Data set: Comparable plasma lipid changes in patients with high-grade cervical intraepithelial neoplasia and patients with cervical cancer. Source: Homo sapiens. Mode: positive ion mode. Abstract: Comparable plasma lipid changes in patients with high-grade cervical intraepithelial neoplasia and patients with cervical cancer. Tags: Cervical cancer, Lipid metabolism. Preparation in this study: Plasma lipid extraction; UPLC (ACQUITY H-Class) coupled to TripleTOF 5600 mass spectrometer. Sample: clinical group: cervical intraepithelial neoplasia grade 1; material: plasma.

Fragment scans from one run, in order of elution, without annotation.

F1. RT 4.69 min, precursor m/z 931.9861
strong (>30%): 931.9873 931.9744
weak (<5%): 207.1059

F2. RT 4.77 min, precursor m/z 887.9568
strong (>30%): 887.9550 887.9466
medium (5-30%): 885.2037

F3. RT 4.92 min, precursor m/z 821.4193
strong (>30%): 821.9135 821.6017 821.5936 821.5733 821.4437 821.4276 821.4194 821.4113
medium (5-30%): 821.9054 821.8852 821.6219 821.6097 821.5814 821.5612 821.3870 821.2251

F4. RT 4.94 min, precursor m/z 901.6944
strong (>30%): 901.6993 901.6866
medium (5-30%): 820.9421 813.9415 808.7098 616.9052

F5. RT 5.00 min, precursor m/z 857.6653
strong (>30%): 857.6764 857.6639
medium (5-30%): 816.6561 534.9064 442.7265

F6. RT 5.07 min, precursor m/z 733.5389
strong (>30%): 733.5437 733.5361
medium (5-30%): 671.3120 645.8774 627.8326 618.8163 611.8279 608.8365 592.8262 364.1757 155.1824

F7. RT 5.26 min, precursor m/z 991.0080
strong (>30%): 991.0106 991.0016
weak (<5%): 133.0862

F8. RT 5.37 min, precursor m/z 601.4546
strong (>30%): 601.4566 601.4497
medium (5-30%): 57.0726

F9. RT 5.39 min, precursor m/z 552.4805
strong (>30%): 552.4779
medium (5-30%): 535.4746 535.4583 535.4484 535.4387

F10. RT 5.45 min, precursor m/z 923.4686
strong (>30%): 923.4740 923.4611
medium (5-30%): 920.6124 901.9442 59.0882

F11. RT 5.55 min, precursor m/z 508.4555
strong (>30%): 508.4596 508.4532 491.4450 491.4324 491.4262
medium (5-30%): 491.4105

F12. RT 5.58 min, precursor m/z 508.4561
strong (>30%): 508.4560 508.4496 491.4352 491.4289 491.4195
medium (5-30%): 491.4571 491.4446 450.2737

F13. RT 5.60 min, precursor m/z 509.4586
strong (>30%): 509.4633 509.4537 492.4317
medium (5-30%): 492.4442 492.4254
weak (<5%): 85.0998 59.0687

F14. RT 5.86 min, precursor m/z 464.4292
strong (>30%): 447.4218 447.4158 447.4099 447.4039 447.3979 447.3919
medium (5-30%): 447.1200 431.0886

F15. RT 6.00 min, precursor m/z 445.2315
strong (>30%): 445.2371 445.2251
medium (5-30%): 429.0846 428.3737 59.0632

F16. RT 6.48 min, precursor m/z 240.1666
strong (>30%): 240.1651 198.1229 198.0871 195.1214 180.9781 137.1327 127.0887 127.0855 84.0797
medium (5-30%): 82.0247

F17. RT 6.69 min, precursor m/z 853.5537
strong (>30%): 853.5936 853.5812 853.5730 853.5647 853.5482 853.5400 853.5317
medium (5-30%): 853.8455 853.6927 853.6431 853.5152 853.4698 853.4450 853.4120
weak (<5%): 853.9487

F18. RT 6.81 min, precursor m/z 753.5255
strong (>30%): 753.5342 753.5186
medium (5-30%): 691.8121
weak (<5%): 693.8539 691.9274 691.7527 678.4211 673.6675 671.2054 665.9666 184.0742

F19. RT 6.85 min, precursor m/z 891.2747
strong (>30%): 891.2859 891.2733 891.2648
medium (5-30%): 59.0666
weak (<5%): 59.0601

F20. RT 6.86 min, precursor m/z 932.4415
strong (>30%): 932.4510 932.4337
medium (5-30%): 277.1418

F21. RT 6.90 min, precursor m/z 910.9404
strong (>30%): 910.9463 866.7332
medium (5-30%): 133.0847

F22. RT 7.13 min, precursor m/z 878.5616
strong (>30%): 878.5743 878.5659 878.5533
medium (5-30%): 805.5145
weak (<5%): 638.9114

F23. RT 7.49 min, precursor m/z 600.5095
strong (>30%): 600.5178 600.5040
medium (5-30%): 583.5083
weak (<5%): 540.3116 505.1322 499.3030 133.0779

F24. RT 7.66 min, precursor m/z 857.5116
strong (>30%): 857.5190 857.5108
medium (5-30%): 854.8401 827.6185

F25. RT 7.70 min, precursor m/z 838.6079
strong (>30%): 838.6180 838.6057 838.5975 780.5645 780.5527 780.5448
medium (5-30%): 832.5775 780.5330 780.5211

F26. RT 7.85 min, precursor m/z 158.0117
strong (>30%): 158.0129 98.9768 98.9740
medium (5-30%): 54.9893

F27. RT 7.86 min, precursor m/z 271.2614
strong (>30%): 271.2644 271.2597
weak (<5%): 159.1321 158.1178 147.0785 57.0704 55.0563

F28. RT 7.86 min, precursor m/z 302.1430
strong (>30%): 302.1407
medium (5-30%): 285.2297 285.2058 267.2212
weak (<5%): 88.1068

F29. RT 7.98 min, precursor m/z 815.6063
strong (>30%): 815.6161 815.6000 757.5657 757.5540 757.5424 757.5346
medium (5-30%): 757.5774 757.5229

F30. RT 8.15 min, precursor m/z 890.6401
strong (>30%): 890.6393 832.6101 832.5938 832.5856 832.5775 832.5693 832.5612 832.5530
